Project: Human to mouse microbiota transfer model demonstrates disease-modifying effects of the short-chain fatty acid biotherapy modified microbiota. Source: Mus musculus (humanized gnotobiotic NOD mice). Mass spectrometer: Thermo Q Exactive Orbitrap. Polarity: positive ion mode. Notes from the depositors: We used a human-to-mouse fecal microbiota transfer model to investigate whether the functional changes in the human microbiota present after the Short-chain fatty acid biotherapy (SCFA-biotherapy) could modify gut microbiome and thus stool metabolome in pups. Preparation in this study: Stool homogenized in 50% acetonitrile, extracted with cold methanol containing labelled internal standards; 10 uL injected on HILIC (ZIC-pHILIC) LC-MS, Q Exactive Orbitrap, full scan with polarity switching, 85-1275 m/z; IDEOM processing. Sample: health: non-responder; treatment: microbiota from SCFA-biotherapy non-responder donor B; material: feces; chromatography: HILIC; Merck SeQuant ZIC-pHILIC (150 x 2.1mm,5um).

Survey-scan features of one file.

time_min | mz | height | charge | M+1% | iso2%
7.92 | 235.0605 | 1.9e6 | - | - | -
7.92 | 412.1612 | 1.9e6 | - | - | -
7.92 | 190.0868 | 1.8e6 | - | - | -
7.92 | 237.0983 | 1.8e6 | - | - | -
7.92 | 210.0878 | 1.5e6 | - | - | -
7.92 | 227.0926 | 1.5e6 | - | - | -
7.92 | 167.0342 | 1.0e6 | - | - | -
7.94 | 269.1622 | 3.5e6 | - | - | -
7.94 | 124.0561 | 2.9e6 | - | - | -
7.94 | 233.1029 | 2.8e6 | - | - | -
7.94 | 173.0926 | 2.2e6 | - | - | -
7.94 | 223.0606 | 2.0e6 | - | - | -
7.94 | 234.0433 | 1.3e6 | - | - | -
7.94 | 205.0979 | 1.2e6 | - | - | -
7.94 | 179.0709 | 1.1e6 | - | - | -
7.94 | 263.1138 | 1.1e6 | - | - | -
7.94 | 360.2138 | 9.9e5 | - | - | -
7.95 | 236.1035 | 4.7e6 | - | - | -
7.95 | 261.1450 | 1.5e6 | - | - | -
7.95 | 285.0957 | 1.2e6 | - | - | -
7.97 | 276.1083 | 4.9e6 | - | - | -
7.97 | 120.0559 | 3.0e6 | - | - | -
7.97 | 342.1191 | 2.5e6 | - | - | -
7.97 | 134.0815 | 2.3e6 | - | - | -
7.97 | 245.1028 | 2.1e6 | - | - | -
7.97 | 220.1087 | 1.4e6 | - | - | -
7.97 | 374.1444 | 1.4e6 | - | - | -
7.97 | 354.1548 | 1.3e6 | - | - | -
7.97 | 335.1366 | 1.1e6 | - | - | -
7.97 | 349.1403 | 9.8e5 | - | - | -
7.97 | 316.1535 | 9.8e5 | - | - | -
7.98 | 318.0976 | 2.8e6 | - | - | -
7.98 | 238.1443 | 2.3e6 | - | - | -
7.98 | 334.1493 | 1.3e6 | - | - | -
7.98 | 125.0366 | 1.0e6 | - | - | -
8.00 | 111.0441 | 3.0e6 | - | - | -
8.00 | 556.1566 | 1.3e6 | - | - | -
8.00 | 154.0866 | 1.2e6 | - | - | -
8.00 | 484.1220 | 1.2e6 | - | - | -
8.00 | 130.0866 | 1.1e6 | - | - | -
8.01 | 224.0593 | 4.4e6 | - | - | -
8.01 | 194.1181 | 2.4e6 | - | - | -
8.01 | 124.0253 | 2.0e6 | - | - | -
8.01 | 331.1986 | 1.9e6 | - | - | -
8.01 | 211.1191 | 1.4e6 | - | - | -
8.03 | 265.1184 | 2.9e6 | - | - | -
8.03 | 301.0864 | 1.6e6 | - | - | -
8.03 | 232.1079 | 1.1e6 | - | - | -
8.04 | 268.1043 | 1.1e6 | - | - | -
8.06 | 290.1720 | 2.2e6 | - | - | -
8.06 | 247.1379 | 1.1e6 | - | - | -
8.07 | 164.1075 | 1.8e6 | - | - | -
8.07 | 320.1825 | 1.5e6 | - | - | -
8.07 | 338.1724 | 1.1e6 | - | - | -
8.07 | 183.0771 | 1.1e6 | - | - | -
8.09 | 223.1083 | 4.7e6 | - | - | -
8.09 | 418.1616 | 3.1e6 | - | - | -
8.09 | 343.1576 | 1.6e6 | - | - | -
8.09 | 282.1094 | 1.5e6 | - | - | -
8.09 | 118.0654 | 1.1e6 | - | - | -
8.10 | 210.0767 | 2.7e6 | - | - | -
8.10 | 617.4074 | 2.5e6 | - | - | -
8.10 | 128.0495 | 2.3e6 | - | - | -
8.10 | 214.0714 | 2.2e6 | - | - | -
8.10 | 217.0714 | 1.7e6 | - | - | -
8.10 | 190.1444 | 1.6e6 | - | - | -
8.12 | 318.1554 | 2.5e6 | - | - | -
8.12 | 293.1498 | 1.0e6 | - | - | -
8.13 | 377.1712 | 4.9e6 | - | - | -
8.13 | 306.1558 | 2.3e6 | - | - | -
8.13 | 395.2024 | 1.2e6 | - | - | -
8.13 | 291.1339 | 1.0e6 | - | - | -
8.13 | 415.2189 | 1.0e6 | - | - | -
8.15 | 150.0918 | 2.8e6 | - | - | -
8.15 | 168.0660 | 2.4e6 | - | - | -
8.15 | 346.1772 | 1.5e6 | - | - | -
8.15 | 637.3866 | 9.8e5 | - | - | -
8.15 | 341.1355 | 9.8e5 | - | - | -
8.16 | 313.1395 | 5.5e6 | 1 | 17 | -
8.16 | 204.0873 | 5.3e6 | - | - | -
8.16 | 239.1394 | 5.2e6 | - | - | -
8.16 | 228.1235 | 3.9e6 | - | - | -
8.16 | 322.2132 | 1.3e6 | - | - | -
8.16 | 257.1019 | 1.3e6 | - | - | -
8.16 | 396.2248 | 1.2e6 | - | - | -
8.16 | 247.1084 | 1.1e6 | - | - | -
8.16 | 187.1084 | 1.1e6 | - | - | -
8.18 | 224.0924 | 5.4e6 | - | - | -
8.18 | 239.1143 | 5.3e6 | - | - | -
8.18 | 240.0870 | 4.3e6 | - | - | -
8.18 | 377.1460 | 3.5e6 | - | - | -
8.18 | 228.1348 | 2.6e6 | - | - | -
8.18 | 315.1551 | 2.3e6 | - | - | -
8.18 | 269.1492 | 2.2e6 | - | - | -
8.18 | 259.0760 | 1.3e6 | - | - | -
8.18 | 236.1285 | 1.3e6 | - | - | -
8.18 | 260.0784 | 1.3e6 | - | - | -
8.18 | 304.1657 | 1.1e6 | - | - | -
8.18 | 364.1599 | 1.1e6 | - | - | -
8.18 | 167.0821 | 9.8e5 | - | - | -
8.19 | 280.1288 | 1.6e6 | - | - | -
8.19 | 190.1273 | 1.6e6 | - | - | -
8.19 | 408.2140 | 1.5e6 | - | - | -
8.19 | 274.0924 | 1.1e6 | - | - | -
8.21 | 441.1869 | 4.0e6 | - | - | -
8.23 | 226.0716 | 4.4e6 | - | - | -
8.23 | 155.0819 | 2.8e6 | - | - | -
8.23 | 351.1553 | 1.8e6 | - | - | -
8.23 | 335.1740 | 1.6e6 | - | - | -
8.23 | 264.0863 | 1.3e6 | - | - | -
8.23 | 243.1066 | 1.0e6 | - | - | -
8.23 | 369.1414 | 1.0e6 | - | - | -
8.24 | 241.1182 | 3.8e6 | - | - | -
8.24 | 301.1765 | 9.7e5 | - | - | -
8.26 | 578.3307 | 1.1e6 | - | - | -
8.27 | 228.1075 | 2.3e6 | - | - | -
8.29 | 375.1752 | 2.7e6 | - | - | -
8.29 | 133.0974 | 2.5e6 | - | - | -
8.29 | 217.1188 | 1.8e6 | - | - | -
8.29 | 317.1141 | 1.3e6 | - | - | -
8.29 | 171.0848 | 1.2e6 | - | - | -
8.29 | 220.0976 | 1.2e6 | - | - | -
8.29 | 217.1080 | 1.1e6 | - | - | -
8.30 | 264.1461 | 2.3e6 | - | - | -
8.30 | 278.0888 | 1.3e6 | - | - | -
8.32 | 322.1768 | 2.3e6 | 1 | 23 | -
8.32 | 254.1140 | 1.2e6 | - | - | -
8.33 | 224.1398 | 4.3e6 | - | - | -
8.33 | 200.1036 | 3.8e6 | - | - | -
8.33 | 380.1942 | 1.9e6 | - | - | -
8.33 | 222.0984 | 1.4e6 | - | - | -
8.33 | 201.0765 | 1.2e6 | - | - | -
8.33 | 319.2020 | 1.2e6 | - | - | -
8.33 | 371.1976 | 1.2e6 | - | - | -
8.33 | 246.1131 | 1.1e6 | - | - | -
8.33 | 302.1372 | 9.9e5 | - | - | -
8.35 | 284.1120 | 3.8e6 | - | - | -
8.35 | 312.1071 | 3.1e6 | - | - | -
8.35 | 356.1331 | 2.2e6 | - | - | -
8.35 | 248.1035 | 1.6e6 | - | - | -
8.35 | 373.2338 | 1.5e6 | - | - | -
8.35 | 397.1715 | 1.4e6 | - | - | -
8.35 | 184.1087 | 9.7e5 | - | - | -
8.36 | 376.1609 | 4.3e6 | - | - | -
8.36 | 300.1067 | 2.4e6 | - | - | -
8.36 | 258.0802 | 1.4e6 | - | - | -
8.38 | 352.1992 | 3.2e6 | - | - | -
8.38 | 263.1401 | 2.0e6 | - | - | -
8.38 | 294.1198 | 2.0e6 | - | - | -
8.38 | 182.1182 | 1.4e6 | - | - | -
8.38 | 187.0607 | 1.1e6 | - | - | -
8.38 | 345.1661 | 1.0e6 | - | - | -
8.39 | 308.1363 | 3.6e6 | - | - | -
8.39 | 226.0828 | 2.3e6 | - | - | -
8.39 | 331.1296 | 1.6e6 | - | - | -
8.39 | 274.1410 | 1.3e6 | - | - | -
8.39 | 144.9826 | 1.1e6 | - | - | -
8.41 | 203.1032 | 1.8e6 | - | - | -
8.41 | 218.0931 | 1.7e6 | - | - | -
8.41 | 388.1601 | 1.6e6 | - | - | -
8.41 | 505.2959 | 1.3e6 | - | - | -
8.41 | 196.0836 | 1.1e6 | - | - | -
8.42 | 282.1200 | 2.6e6 | - | - | -
8.42 | 332.1707 | 1.4e6 | - | - | -
8.42 | 307.2021 | 1.2e6 | - | - | -
8.44 | 313.1524 | 2.8e6 | - | - | -
8.44 | 289.1399 | 2.6e6 | - | - | -
8.44 | 278.1606 | 1.6e6 | - | - | -
8.44 | 268.1544 | 1.4e6 | - | - | -
8.44 | 240.1349 | 1.1e6 | - | - | -
8.45 | 401.1158 | 4.0e6 | 1 | 19 | -
8.45 | 586.1775 | 2.5e6 | - | - | -
8.45 | 401.2876 | 1.0e6 | - | - | -
8.45 | 112.0508 | 1.0e6 | - | - | -
8.48 | 238.0829 | 3.6e6 | - | - | -
8.48 | 157.0864 | 1.3e6 | - | - | -
8.48 | 424.2090 | 1.2e6 | - | - | -
8.48 | 131.0706 | 1.1e6 | - | - | -
8.50 | 343.1759 | 1.9e6 | - | - | -
8.50 | 446.2137 | 1.4e6 | - | - | -
8.50 | 341.1349 | 1.3e6 | - | - | -
8.50 | 306.0980 | 1.0e6 | - | - | -
8.51 | 310.0902 | 2.9e6 | - | - | -
8.51 | 280.1410 | 2.2e6 | - | - | -
8.53 | 152.0710 | 3.6e6 | - | - | -
8.53 | 292.1177 | 3.3e6 | - | - | -
8.53 | 235.1021 | 1.8e6 | - | - | -
8.53 | 166.0503 | 1.4e6 | - | - | -
8.53 | 239.0754 | 1.3e6 | - | - | -
8.53 | 319.1498 | 1.1e6 | - | - | -
8.54 | 243.0868 | 5.5e6 | - | - | -
8.54 | 184.0975 | 4.9e6 | 1 | 14 | -
8.54 | 271.1006 | 2.8e6 | - | - | -
8.54 | 256.0647 | 1.8e6 | - | - | -
8.54 | 335.1602 | 1.0e6 | - | - | -
8.56 | 367.1513 | 1.6e6 | - | - | -
8.56 | 429.1664 | 1.1e6 | - | - | -
8.57 | 214.1193 | 4.9e6 | - | - | -
8.57 | 256.0820 | 3.4e6 | - | - | -
8.57 | 366.1544 | 2.6e6 | - | - | -
